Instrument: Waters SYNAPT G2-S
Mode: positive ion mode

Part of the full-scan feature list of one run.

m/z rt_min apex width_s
227.159 10.43 6.4e2 3
309.185 10.43 6.1e2 5
515.262 10.47 5.6e2 8
606.019 10.51 6.8e2 14
559.286 10.52 6.4e2 7
1197.994 10.52 6.0e2 7
445.021 10.52 5.6e2 7
200.114 10.53 1.1e3 6
717.007 10.53 7.1e2 14
604.022 10.53 6.1e2 3
350.220 10.53 5.6e2 4
658.023 10.55 7.0e2 8
365.228 10.57 7.1e2 7
479.207 10.58 9.9e2 7
306.113 10.58 6.4e2 1
530.267 10.58 6.2e2 9
662.010 10.58 8.3e2 12
1195.995 10.58 6.3e2 7
550.023 10.59 9.2e2 3
490.220 10.59 7.4e2 3
266.119 10.61 7.8e2 7
493.237 10.62 1.0e3 10
315.114 10.62 9.7e2 15
327.203 10.62 6.5e2 9
691.287 10.62 5.8e2 8
450.013 10.62 1.1e3 7
239.125 10.62 9.0e2 3
479.227 10.62 6.0e2 4
658.017 10.63 1.2e3 30
504.247 10.63 9.6e2 9
389.152 10.63 8.9e2 10
279.152 10.63 8.3e2 2
245.626 10.63 6.0e2 3
271.190 10.63 6.0e2 7
662.013 10.63 7.2e2 7
603.025 10.65 8.3e2 6
445.222 10.65 7.1e2 9
393.024 10.65 6.1e2 5
1192.003 10.66 5.9e2 14
515.264 10.66 5.6e2 7
716.006 10.74 7.6e2 4
433.223 10.74 6.0e2 3
660.017 10.75 1.0e3 2
259.099 10.75 6.5e2 9
608.012 10.75 6.1e2 3
360.168 10.75 1.3e3 39
365.228 10.75 8.1e2 7
553.218 10.75 6.2e2 15
409.251 10.75 5.9e2 2
353.218 10.75 6.3e2 3
362.137 10.75 5.9e2 10
310.185 10.76 9.1e2 8
311.169 10.76 8.6e2 3
503.252 10.77 1.3e3 2
490.231 10.77 8.2e2 3
422.207 10.77 1.0e3 10
351.201 10.78 7.3e2 10
662.016 10.78 6.9e2 2
395.018 10.78 5.9e2 11
324.683 10.78 5.9e2 12
352.199 10.78 7.2e2 1
717.006 10.78 7.1e2 14
606.016 10.78 6.2e2 3
359.700 10.79 6.7e2 3
464.214 10.79 1.4e3 10
343.197 10.79 1.1e3 2
448.242 10.79 8.9e2 5
504.242 10.80 8.5e2 3
479.202 10.80 8.2e2 3
503.257 10.80 7.6e2 3
214.037 10.80 6.5e2 12
1195.996 10.80 6.1e2 10
327.197 10.80 5.8e2 4
239.123 10.80 9.5e2 6
221.159 10.80 8.0e2 8
603.020 10.83 9.5e2 8
515.256 10.83 6.5e2 2
245.628 10.83 6.4e2 6
1194.001 10.83 7.5e2 4
418.160 10.83 8.1e2 1
635.281 10.83 6.6e2 1
479.238 10.83 6.3e2 3
326.138 10.83 6.0e2 7
222.015 10.83 5.7e2 6
227.123 10.84 7.0e2 6
445.203 10.84 8.0e2 6
332.190 10.84 6.3e2 4
503.238 10.87 9.7e2 10
464.220 10.95 8.2e2 7
448.240 10.95 7.8e2 15
363.137 10.95 7.4e2 23
365.204 10.95 6.4e2 3
714.010 10.95 1.3e3 10
360.200 10.95 7.0e2 2
581.294 10.95 7.0e2 2
388.169 10.95 6.7e2 12
279.148 10.96 7.0e2 5
332.193 10.96 5.9e2 5
257.131 10.97 5.6e2 5
347.138 10.97 1.2e3 26
445.203 11.00 7.9e2 4
195.099 11.00 6.1e2 6
450.230 11.00 5.9e2 10
559.280 11.01 1.1e3 8
311.171 11.01 7.0e2 7
377.146 11.01 5.7e2 35
449.227 11.02 9.7e2 7
433.175 11.02 6.4e2 17
599.299 11.02 6.1e2 4
662.010 11.02 8.4e2 13
479.231 11.02 7.2e2 8
514.276 11.02 6.8e2 4
365.228 11.02 6.5e2 12
503.256 11.04 7.7e2 6
343.197 11.06 7.5e2 4
465.225 11.07 7.6e2 5
302.158 11.07 6.6e2 2
359.698 11.07 8.7e2 8
337.188 11.07 7.0e2 11
532.263 11.07 6.0e2 10
679.277 11.07 5.9e2 22
656.020 11.07 5.8e2 22
422.209 11.07 8.5e2 2
531.278 11.07 7.0e2 6
326.119 11.07 6.4e2 4
210.139 11.07 6.2e2 2
422.201 11.08 6.4e2 2
228.668 11.08 6.2e2 16
239.127 11.09 9.8e2 2
716.008 11.09 6.0e2 24
193.120 11.09 5.6e2 2
1192.005 11.09 7.8e2 14
635.278 11.09 7.2e2 5
366.182 11.09 5.7e2 7
275.160 11.09 9.2e2 7
550.022 11.09 7.4e2 16
327.204 11.09 5.8e2 21
445.199 11.09 5.8e2 10
283.094 11.10 6.4e2 4
447.018 11.13 5.7e2 6
552.019 11.14 1.1e3 16
418.158 11.14 1.0e3 8
283.180 11.14 6.4e2 20
717.004 11.17 7.0e2 5
465.214 11.17 5.6e2 17
245.127 11.17 1.3e3 6
422.207 11.17 1.3e3 5
572.275 11.17 6.9e2 33
310.190 11.17 6.5e2 9
326.136 11.17 6.4e2 6
271.191 11.17 5.9e2 7
533.300 11.17 5.9e2 4
359.137 11.18 1.3e3 10
635.261 11.18 9.1e2 1
279.151 11.18 8.9e2 7
505.010 11.18 6.9e2 21
245.626 11.18 6.7e2 2
449.227 11.18 1.3e3 5
479.207 11.18 9.3e2 8
531.283 11.18 7.3e2 6
709.020 11.18 7.0e2 11
553.216 11.19 6.7e2 6
559.272 11.19 6.7e2 7
500.018 11.21 5.6e2 10
503.253 11.23 1.2e3 5
504.249 11.23 8.9e2 5
353.217 11.24 8.9e2 4
315.115 11.24 8.6e2 17
241.155 11.24 8.2e2 18
548.260 11.24 8.1e2 6
402.705 11.24 7.6e2 20
590.300 11.24 5.7e2 7
714.012 11.26 8.2e2 13
125.099 11.26 5.6e2 13
268.662 11.27 9.9e2 4
146.079 11.27 8.0e2 3
311.167 11.27 7.7e2 12
493.235 11.28 1.1e3 7
283.090 11.28 6.9e2 26
150.102 11.28 6.6e2 7
514.276 11.28 6.2e2 12
205.649 11.28 1.2e3 1
504.240 11.28 1.1e3 2
332.191 11.28 7.8e2 12
309.190 11.28 7.3e2 3
310.186 11.29 1.1e3 8
554.017 11.29 1.0e3 9
263.057 11.29 9.7e2 8
552.020 11.29 8.3e2 13
306.115 11.29 6.2e2 8
418.159 11.29 5.7e2 9
239.674 11.29 1.0e3 21
176.115 11.29 9.4e2 11
577.292 11.29 7.5e2 5
445.219 11.29 6.6e2 12
404.145 11.29 5.7e2 26
427.204 11.30 7.1e2 23
603.023 11.30 5.7e2 8
431.189 11.30 5.6e2 16
215.091 11.30 6.4e2 6
